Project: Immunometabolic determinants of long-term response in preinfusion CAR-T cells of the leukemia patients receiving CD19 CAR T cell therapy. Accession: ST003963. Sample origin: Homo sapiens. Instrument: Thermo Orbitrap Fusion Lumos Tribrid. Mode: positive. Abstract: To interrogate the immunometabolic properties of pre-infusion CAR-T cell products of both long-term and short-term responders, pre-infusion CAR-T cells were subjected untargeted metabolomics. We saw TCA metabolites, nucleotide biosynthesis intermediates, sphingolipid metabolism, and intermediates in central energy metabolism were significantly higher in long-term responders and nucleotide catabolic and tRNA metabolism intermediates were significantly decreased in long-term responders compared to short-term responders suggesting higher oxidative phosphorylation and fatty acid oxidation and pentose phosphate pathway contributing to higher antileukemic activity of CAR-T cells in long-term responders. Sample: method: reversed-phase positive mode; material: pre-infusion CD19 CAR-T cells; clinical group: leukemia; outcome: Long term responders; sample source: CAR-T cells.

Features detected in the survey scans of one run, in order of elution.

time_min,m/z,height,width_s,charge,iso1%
9.20,804.5518,4.5e5,17,-,-
9.20,184.0734,4.1e5,8,-,-
9.20,830.5672,3.9e5,8,1,59
9.20,834.5986,3.8e5,8,-,-
9.20,836.6150,3.7e5,14,1,60
9.20,365.2871,3.7e5,16,-,-
9.20,774.5641,3.4e5,2,-,-
9.20,802.5950,3.2e5,3,-,-
9.20,512.4678,2.8e5,9,-,-
9.20,323.2767,2.8e5,12,-,-
9.20,383.2977,2.7e5,15,-,-
9.20,483.4052,2.7e5,6,-,-
9.20,800.5791,2.0e5,14,-,-
9.20,902.8153,2.0e5,12,-,-
9.20,347.2766,2.0e5,5,-,-
9.20,852.7298,2.0e5,8,-,-
9.20,214.2165,1.8e5,7,-,-
9.20,744.5903,1.8e5,11,-,-
9.20,801.7238,1.6e5,12,-,-
9.21,812.6153,1.5e6,8,1,41
9.21,746.6067,1.4e6,8,1,51
9.21,731.6067,1.2e6,8,-,-
9.21,811.6691,9.2e5,8,1,58
9.21,724.5284,9.0e5,13,1,46
9.21,785.6536,8.0e5,8,1,43
9.21,801.6844,6.0e5,8,1,39
9.21,800.6160,5.4e5,6,1,51
9.21,750.5440,5.2e5,8,1,52
9.21,701.5597,4.9e5,8,1,51
9.21,416.3526,4.8e5,7,-,-
9.21,748.5841,4.6e5,8,1,36
9.21,828.7355,4.3e5,3,-,-
9.21,856.5841,3.6e5,8,1,48
9.21,838.6307,3.2e5,7,1,62
9.21,729.5910,3.2e5,8,1,58
9.21,796.5824,2.5e5,9,1,43
9.21,879.7028,2.2e5,10,-,-
9.21,796.6217,1.9e5,14,-,-
9.22,110.0712,1.4e6,7,-,-
9.22,178.2824,5.3e5,2,-,-
9.22,103.0866,1.6e5,3,-,-
9.24,113.0708,1.2e6,2,-,-
9.25,818.6393,1.9e5,10,-,-
9.26,128.1181,1.2e6,5,-,-
9.26,178.2835,8.2e5,3,-,-
9.26,111.0201,7.7e5,9,-,-
9.26,878.6997,3.7e5,5,-,-
9.26,718.5744,2.1e5,3,-,-
9.26,778.5359,2.0e5,29,-,-
9.26,728.5221,1.8e5,4,-,-
9.26,852.6836,1.8e5,7,-,-
9.26,815.6335,1.8e5,13,-,-
9.27,228.2323,5.5e5,8,1,22
9.27,202.0888,1.8e5,8,-,-
9.28,395.2769,1.6e6,3,1,23
9.28,244.2456,1.2e6,13,1,16
9.28,496.3401,7.3e5,8,1,23
9.28,178.2857,5.9e5,3,-,-
9.28,341.2872,4.5e5,14,-,-
9.28,769.5570,3.9e5,9,-,-
9.28,390.3215,3.6e5,3,-,-
9.28,772.6217,3.4e5,4,-,-
9.28,805.5554,3.3e5,6,-,-
9.28,768.5900,3.0e5,3,-,-
9.28,882.4918,2.6e5,25,1,35
9.28,800.7114,2.4e5,3,-,-
9.28,373.2949,2.1e5,3,-,-
9.28,337.2740,2.0e5,7,-,-
9.28,328.3211,1.8e5,4,-,-
9.28,835.6024,1.7e5,9,-,-
9.29,546.4886,4.7e5,2,-,-
9.29,829.7454,4.2e5,14,-,-
9.29,340.2745,3.8e5,16,-,-
9.29,123.0804,3.7e5,23,-,-
9.29,650.4396,3.6e5,8,1,36
9.31,125.0902,1.5e6,4,-,-
9.31,124.0523,7.1e5,10,-,-
9.33,438.2981,3.5e5,5,1,28
9.33,494.8121,3.0e5,5,-,-
9.34,129.1022,1.0e6,3,-,-
9.34,136.0868,1.0e6,4,1,9
9.34,130.0974,2.4e5,4,-,-
9.34,542.4267,2.1e5,2,-,-
9.34,171.1239,1.9e5,3,-,-
9.34,144.1131,1.8e5,16,-,-
9.34,145.0972,1.7e5,74,-,-
9.34,157.1084,1.7e5,3,-,-
9.35,155.1291,1.5e6,4,-,-
9.35,138.1025,1.1e6,9,-,-
9.35,114.1025,9.8e5,3,-,-
9.35,113.1072,6.9e5,34,-,-
9.35,169.1447,4.2e5,4,-,-
9.35,139.1229,2.3e5,8,-,-
9.35,196.1557,2.1e5,35,-,-
9.35,183.1241,2.0e5,6,-,-
9.35,170.1287,1.8e5,3,-,-
9.36,353.2872,3.3e5,16,-,-
9.38,123.0791,1.5e6,2,-,-
9.38,166.0974,9.0e5,7,-,-
9.38,137.0821,8.0e5,6,-,-
